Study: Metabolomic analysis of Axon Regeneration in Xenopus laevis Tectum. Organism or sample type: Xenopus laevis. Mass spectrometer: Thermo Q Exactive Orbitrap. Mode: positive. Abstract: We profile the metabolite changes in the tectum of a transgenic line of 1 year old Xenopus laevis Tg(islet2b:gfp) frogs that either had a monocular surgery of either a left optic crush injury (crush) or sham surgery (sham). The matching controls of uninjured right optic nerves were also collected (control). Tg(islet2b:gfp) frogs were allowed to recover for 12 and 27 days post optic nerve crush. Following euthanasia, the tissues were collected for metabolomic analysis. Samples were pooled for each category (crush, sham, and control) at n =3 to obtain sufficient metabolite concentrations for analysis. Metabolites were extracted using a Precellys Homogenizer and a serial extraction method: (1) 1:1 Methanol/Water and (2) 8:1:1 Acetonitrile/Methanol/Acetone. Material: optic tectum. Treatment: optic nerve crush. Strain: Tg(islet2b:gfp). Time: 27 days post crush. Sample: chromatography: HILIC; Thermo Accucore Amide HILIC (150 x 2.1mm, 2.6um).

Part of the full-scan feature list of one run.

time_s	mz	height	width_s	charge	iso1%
26	214.2158	1.8e5	6	-	-
26	615.3241	1.8e5	4	-	-
26	481.2601	1.8e5	4	-	-
26	291.2152	1.8e5	6	-	-
26	554.9035	1.8e5	5	-	-
26	468.3880	1.8e5	6	-	-
26	763.3765	1.8e5	9	-	-
26	529.3822	1.7e5	7	-	-
26	570.4550	1.6e5	5	-	-
26	129.1383	1.6e5	6	-	-
26	685.3898	1.6e5	4	-	-
26	368.3508	1.6e5	7	-	-
26	127.1227	1.6e5	5	-	-
26	796.5383	1.6e5	4	-	-
26	155.1439	1.6e5	7	-	-
26	625.3896	1.5e5	4	-	-
26	589.2693	1.5e5	8	-	-
26	677.3216	1.5e5	6	-	-
26	280.2988	1.5e5	4	-	-
26	526.4294	1.5e5	5	-	-
26	126.1275	1.5e5	6	-	-
26	97.0762	1.5e5	4	-	-
26	87.7056	1.5e5	5	-	-
26	254.2832	1.5e5	9	-	-
26	87.7021	1.5e5	5	-	-
26	173.0779	1.5e5	5	-	-
26	347.1297	1.4e5	4	-	-
26	479.0938	1.4e5	6	-	-
26	286.3304	1.4e5	4	-	-
26	122.0962	1.3e5	6	-	-
26	608.3828	1.3e5	4	-	-
26	773.4413	1.3e5	8	-	-
26	87.7049	1.3e5	7	-	-
26	340.3561	1.3e5	10	-	-
26	438.3771	1.2e5	6	-	-
26	465.2595	1.2e5	7	-	-
26	200.2001	1.2e5	8	-	-
27	789.3385	1.3e5	7	-	-
40	300.2004	1.5e6	7	1	12
40	388.2523	1.4e6	7	-	-
40	146.1170	1.3e6	4	-	-
40	79.9901	1.3e6	4	-	-
40	532.3821	1.2e6	7	-	-
40	432.2784	1.0e6	7	-	-
40	576.4081	1.0e6	7	1	34
40	566.3430	1.0e6	7	1	32
40	610.3690	9.7e5	7	1	31
40	488.3560	8.0e5	7	1	28
40	620.4341	7.8e5	8	-	-
40	522.3170	7.4e5	7	-	-
40	476.3044	6.8e5	7	-	-
40	654.3950	6.2e5	8	1	41
40	87.1000	6.1e5	4	-	-
40	698.4211	5.9e5	4	-	-
40	664.4600	5.4e5	4	1	35
40	444.3299	4.4e5	8	-	-
40	478.2910	3.9e5	7	1	30
40	308.2418	3.9e5	7	-	-
40	520.3305	3.3e5	7	-	-
40	81.0451	3.0e5	4	-	-
40	95.0605	2.8e5	4	-	-
40	372.2576	2.7e5	7	-	-
40	100.1121	2.5e5	4	-	-
40	123.0788	2.5e5	4	-	-
40	564.3564	2.3e5	4	-	-
40	506.3222	2.3e5	7	-	-
40	524.3140	2.2e5	4	-	-
40	345.2296	2.2e5	7	-	-
40	325.1531	2.1e5	7	-	-
40	516.3873	1.8e5	7	-	-
40	462.2960	1.7e5	7	-	-
40	268.2106	1.5e5	7	-	-
40	550.3482	1.5e5	7	-	-
40	416.2835	1.5e5	7	-	-
40	700.4165	1.3e5	4	-	-
40	326.2521	1.2e5	4	-	-
43	86.0966	1.5e6	4	-	-
44	344.2264	1.6e6	7	-	-
44	352.1809	1.2e6	4	1	25
44	353.1437	9.0e5	4	1	28
44	256.1744	8.0e5	7	-	-
44	324.1497	7.7e5	7	-	-
44	337.1449	5.2e5	3	1	28
44	328.2315	4.6e5	7	-	-
44	277.1129	4.3e5	4	1	22
44	208.1172	3.6e5	4	-	-
44	130.1587	3.4e5	3	-	-
44	393.2076	3.3e5	7	1	21
44	421.3153	3.2e5	14	1	24
44	533.3856	3.1e5	7	-	-
44	196.2052	3.0e5	7	-	-
44	240.1795	2.9e5	4	-	-
44	182.1897	2.8e5	7	-	-
44	472.3613	2.7e5	7	1	23
44	132.0028	2.5e5	5	-	-
44	527.2723	2.5e5	7	1	32
44	449.2853	2.3e5	7	1	28
44	389.2556	2.1e5	7	-	-
44	537.3376	2.1e5	4	1	30
44	146.0183	2.0e5	4	-	-
44	371.0907	1.9e5	4	-	-
44	433.2818	1.8e5	7	-	-
44	571.2983	1.6e5	7	1	29
44	336.2728	1.6e5	7	-	-
44	699.4245	1.6e5	7	-	-
44	285.2890	1.5e5	4	-	-
44	786.4731	1.5e5	7	-	-
44	752.5122	1.5e5	7	-	-
44	255.1557	1.5e5	3	-	-
44	258.2781	1.5e5	4	-	-
44	270.3142	1.5e5	5	-	-
44	434.2649	1.4e5	7	-	-
44	296.2419	1.4e5	7	-	-
44	400.3041	1.4e5	4	-	-
45	360.3608	1.4e6	3	1	30
45	273.1661	1.4e6	3	1	11
45	118.1225	1.3e6	3	1	8
45	87.1001	1.3e6	4	-	-
45	263.0878	1.2e6	3	1	17
45	217.1038	1.2e6	3	1	7
45	318.2908	1.2e6	3	1	19
45	233.2003	1.2e6	3	1	15
45	79.9901	1.1e6	4	-	-
45	144.9816	1.1e6	3	-	-
45	125.1071	1.1e6	3	1	6
45	305.1557	1.0e6	3	1	13
45	261.1298	1.0e6	3	1	10
45	118.0861	8.7e5	3	-	-
45	132.1015	8.6e5	3	-	-
45	95.0606	8.5e5	4	-	-
45	346.3089	7.7e5	3	1	21
45	139.1225	7.1e5	3	-	-
45	296.2935	7.0e5	3	1	22
45	90.9769	6.7e5	3	-	-
45	228.2677	6.6e5	3	1	14
45	349.1817	6.5e5	3	1	13
45	342.3352	6.5e5	3	1	19
45	116.1069	6.1e5	3	-	-
45	153.1381	5.9e5	3	-	-
45	81.0451	5.8e5	4	-	-
45	203.1747	5.7e5	3	-	-
45	318.2779	5.6e5	3	1	19
45	123.0789	5.2e5	4	-	-
45	312.2883	5.1e5	3	1	17
45	365.1557	5.1e5	3	1	15
45	69.0453	4.9e5	5	-	-
45	119.1177	4.8e5	3	-	-
45	326.3767	4.6e5	3	1	24
45	146.9798	4.6e5	3	-	-
45	270.2780	4.4e5	3	-	-
45	321.1296	4.4e5	3	1	16
45	314.3039	4.4e5	3	1	18
45	313.1971	4.1e5	3	-	-
45	215.1246	4.0e5	3	-	-
45	409.1817	4.0e5	3	1	17
45	597.3375	3.8e5	4	1	34
45	168.1570	3.7e5	3	-	-
45	277.1038	3.7e5	4	-	-
45	553.3114	3.7e5	3	1	30
45	587.2724	3.6e5	3	1	30
45	141.1381	3.6e5	3	-	-
45	251.1843	3.6e5	3	-	-
45	147.1204	3.5e5	3	-	-
45	100.1122	3.5e5	4	-	-
45	631.2984	3.5e5	3	1	30
45	493.3114	3.4e5	3	1	29
45	155.1439	3.3e5	3	-	-
45	111.0916	3.2e5	3	-	-
45	348.3246	3.1e5	3	1	23
45	242.2832	3.1e5	3	-	-
45	195.1220	3.0e5	3	-	-
45	453.2076	3.0e5	3	-	-
45	543.2464	2.9e5	3	1	27
45	641.3634	2.9e5	4	1	32
45	158.1534	2.8e5	3	-	-
45	331.2076	2.8e5	3	-	-
45	212.1484	2.7e5	3	-	-
45	509.2855	2.6e5	3	1	27
45	233.0777	2.6e5	3	-	-
45	172.1689	2.5e5	3	-	-
45	114.1276	2.5e5	3	-	-
45	186.1846	2.5e5	3	-	-
45	742.4471	2.4e5	8	-	-
45	330.3140	2.4e5	3	1	25
45	708.4860	2.4e5	8	1	45
45	313.3199	2.3e5	3	1	25
45	675.3244	2.3e5	3	1	35
45	366.2906	2.2e5	4	1	25
45	685.3896	2.2e5	4	1	30
45	483.2463	2.2e5	3	-	-
45	127.1227	2.2e5	3	-	-
45	302.2830	2.2e5	3	-	-
45	214.2157	2.2e5	3	-	-
45	129.1383	2.2e5	3	-	-
45	239.1479	2.1e5	3	-	-
45	301.0739	2.1e5	3	-	-
45	121.9742	2.1e5	3	-	-
45	91.0543	2.1e5	3	-	-
45	200.2001	2.0e5	3	-	-
45	280.2988	2.0e5	3	-	-
